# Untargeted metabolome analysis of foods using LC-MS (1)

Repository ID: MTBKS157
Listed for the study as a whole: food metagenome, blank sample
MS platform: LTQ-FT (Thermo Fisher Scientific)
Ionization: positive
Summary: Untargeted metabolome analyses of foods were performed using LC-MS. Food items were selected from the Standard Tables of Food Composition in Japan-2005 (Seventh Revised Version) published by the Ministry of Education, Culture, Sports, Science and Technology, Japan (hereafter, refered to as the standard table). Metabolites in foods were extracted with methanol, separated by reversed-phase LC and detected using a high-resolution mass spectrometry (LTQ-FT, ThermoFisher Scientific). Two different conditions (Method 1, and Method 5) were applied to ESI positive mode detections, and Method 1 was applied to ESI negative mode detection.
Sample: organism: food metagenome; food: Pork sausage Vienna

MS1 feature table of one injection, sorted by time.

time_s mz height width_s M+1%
2549 1046.528 6.5e4 11 132
2549 932.157 3.2e4 11 161
2549 797.405 1.5e4 9 65
2551 391.284 1.5e4 857 -
2554 924.966 6.6e4 14 85
2558 1018.016 2.3e4 9 82
2558 619.682 1.5e4 16 112
2561 540.303 2.5e4 12 63
2561 714.877 2.1e4 16 44
2563 838.966 2.2e4 18 86
2563 559.646 1.7e4 15 78
2565 729.728 1.9e4 13 128
2567 708.764 4.7e4 17 -
2567 630.345 2.3e4 10 101
2567 590.470 2.0e4 15 -
2567 591.139 1.7e4 15 -
2569 590.805 6.4e4 10 -
2569 590.638 4.6e4 15 69
2569 709.164 1.7e4 15 -
2569 657.657 1.5e4 10 -
2571 708.564 4.0e4 17 -
2571 708.965 2.2e4 15 -
2571 708.365 1.6e4 24 48
2571 694.557 1.5e4 15 -
2573 763.211 1.9e4 9 -
2573 731.381 1.5e4 20 -
2576 359.160 2.5e4 15 18
2576 763.012 1.9e4 13 -
2580 753.889 1.7e4 12 79
2583 680.150 3.0e4 20 -
2583 609.485 1.4e4 18 64
2585 680.350 3.0e4 18 -
2585 680.550 1.9e4 16 -
2585 567.126 1.7e4 16 51
2585 960.501 1.6e4 14 45
2587 896.093 2.2e4 11 127
2587 566.959 1.9e4 16 47
2587 642.809 1.8e4 16 83
2589 1128.060 6.5e4 13 118
2589 686.839 2.6e4 20 -
2589 752.375 1.9e4 13 167
2589 686.669 1.7e4 26 122
2589 824.006 1.4e4 19 -
2592 964.839 8.2e4 13 180
2592 724.383 2.4e4 9 -
2594 823.804 1.7e4 15 -
2594 687.171 1.5e4 13 -
2594 824.204 1.4e4 17 -
2598 650.990 2.2e4 13 -
2598 780.988 2.2e4 15 -
2600 650.823 2.8e4 17 67
2600 1099.548 2.2e4 11 81
2600 781.187 1.9e4 20 -
2600 726.615 1.7e4 10 46
2602 563.980 1.8e4 13 83
2604 890.742 2.0e4 13 -
2604 650.991 1.8e4 6 40
2607 260.185 6.8e4 11 12
2607 868.984 2.4e4 15 -
2607 884.138 1.9e4 13 150
2607 976.205 1.6e4 13 103
2609 868.733 1.8e4 13 77
2615 655.042 2.8e4 11 92
2615 690.846 1.7e4 16 132
2615 854.477 1.6e4 16 55
2620 974.500 5.3e4 11 86
2620 691.100 3.1e4 11 -
2620 915.956 1.9e4 13 93
2620 821.948 1.5e4 21 117
2638 747.884 2.1e4 15 -
2641 748.135 1.5e4 15 -
2643 747.636 3.3e4 13 -
2643 699.171 1.7e4 17 -
2645 608.305 2.5e4 13 92
2645 699.571 1.6e4 11 -
2651 821.200 4.5e4 14 -
2651 1025.249 2.4e4 14 81
2651 645.413 1.6e4 12 59
2653 820.199 5.3e4 12 -
2653 544.288 1.9e4 14 73
2655 683.834 7.9e4 14 101
2655 821.001 7.0e4 14 -
2655 684.335 5.0e4 14 -
2655 683.667 3.6e4 14 34
2655 773.766 2.8e4 12 125
2661 1056.033 5.1e4 13 108
2663 538.360 3.2e4 17 25
2666 869.954 1.8e4 11 -
2668 563.832 2.2e4 622 -
2672 1159.830 1.6e4 15 141
2674 1160.080 2.6e4 11 22
2681 904.486 5.1e4 18 85
2683 603.326 5.4e4 16 90
2683 916.448 4.6e4 13 93
2694 1106.308 2.9e4 12 -
2694 1106.057 2.6e4 12 123
2694 1106.810 1.6e4 12 -
2699 1200.846 4.1e4 12 24
2699 1201.349 2.8e4 9 -
2699 1200.597 2.2e4 12 187
2702 684.880 1.9e4 14 79
2708 968.782 1.6e4 9 65
2715 550.306 2.2e4 16 55
2715 565.155 1.5e4 16 22
2734 700.843 1.5e4 12 82
2743 807.399 3.5e4 12 65
2743 711.356 1.8e4 12 28
2752 625.101 1.9e4 14 59
2752 624.850 1.8e4 14 99
2755 694.414 3.3e4 14 -
2755 694.162 1.6e4 17 126
2764 1193.034 2.0e4 12 119
2786 816.405 2.7e4 14 65
2806 974.192 2.4e4 14 144
2806 747.825 1.7e4 14 83
2811 1119.101 2.2e4 12 129
2813 1119.353 3.5e4 14 22
2813 1119.853 2.3e4 12 -
2823 1219.195 1.5e4 28 -
2834 1066.797 1.6e4 62 -
2837 963.950 2.3e4 12 91
2837 1066.922 1.6e4 42 -
2837 948.708 1.5e4 17 -
2841 780.883 1.7e4 16 95
2844 1067.047 1.7e4 44 -
2855 881.494 5.7e4 14 101
2855 1066.671 1.7e4 16 -
2857 587.998 2.4e4 14 83
2857 798.885 1.5e4 13 71
2862 830.420 2.8e4 16 41
2868 716.736 1.5e4 14 119
2898 549.160 5.4e4 13 27
2909 920.976 1.9e4 21 -
2934 785.281 1.9e4 14 36
2946 361.139 7.1e4 16 14
2962 785.281 3.0e4 13 37
2997 753.413 3.4e4 16 -
2997 753.265 2.0e4 23 -
2999 878.648 4.4e4 53 12
2999 879.481 1.7e4 9 -
3001 753.271 4.1e4 46 -
3001 878.481 2.8e4 39 180
3001 753.698 2.1e4 21 -
3001 746.901 2.0e4 16 94
3003 753.557 3.6e4 41 -
3003 975.498 2.3e4 16 107
3003 753.843 1.5e4 37 -
3006 753.128 2.6e4 39 -
3006 879.316 1.8e4 41 -
3008 878.982 4.9e4 43 -
3008 753.413 4.2e4 27 -
3008 753.699 2.3e4 34 -
3010 866.458 1.9e4 14 74
3013 1054.376 1.6e4 53 35
3030 1192.224 2.4e4 14 -
3030 1192.024 2.0e4 18 -
3030 1191.823 1.9e4 16 -
3033 1192.424 1.8e4 12 -
3038 330.133 2.2e4 19 18
3040 753.559 1.7e4 43 -
3047 794.857 1.6e4 27 -
3049 794.862 1.8e4 20 -
3049 795.062 1.6e4 11 -
3054 795.262 1.8e4 27 -
3060 588.212 1.7e4 15 34
3074 1046.041 2.7e4 14 128
3074 697.695 1.5e4 16 116
3084 330.133 3.0e4 22 19
3095 890.457 8.1e4 17 100
3105 946.489 8.6e4 15 101
3105 955.002 1.9e4 15 87
3150 904.754 2.9e4 16 58
3152 905.005 3.0e4 20 -
3157 785.281 2.4e4 15 47
3157 904.503 1.5e4 18 76
3177 785.281 2.9e4 15 34
3180 320.149 1.5e4 27 20
3188 1163.947 1.7e4 32 -
3193 1162.890 3.8e4 32 23
3193 1235.692 1.7e4 47 -
3193 988.957 1.7e4 10 -
3193 1317.939 1.5e4 28 -
3194 1162.713 3.1e4 12 -
3196 1162.831 3.6e4 28 25
3196 1235.444 3.1e4 28 36
3196 1098.397 3.1e4 17 41
3196 1163.066 2.9e4 19 45
3196 1098.284 2.7e4 43 -
3196 1098.564 2.4e4 17 -
3196 1163.420 1.5e4 13 -
3196 1235.879 1.5e4 37 -
3198 988.706 2.7e4 28 -
3198 1163.358 2.1e4 21 -
3198 988.455 1.9e4 15 -
3198 1040.846 1.6e4 25 -
3198 1235.131 1.5e4 26 -
3201 1040.428 3.8e4 15 29
3201 1163.007 3.8e4 34 -
3201 1162.773 3.7e4 34 28
3201 1235.379 2.7e4 13 -
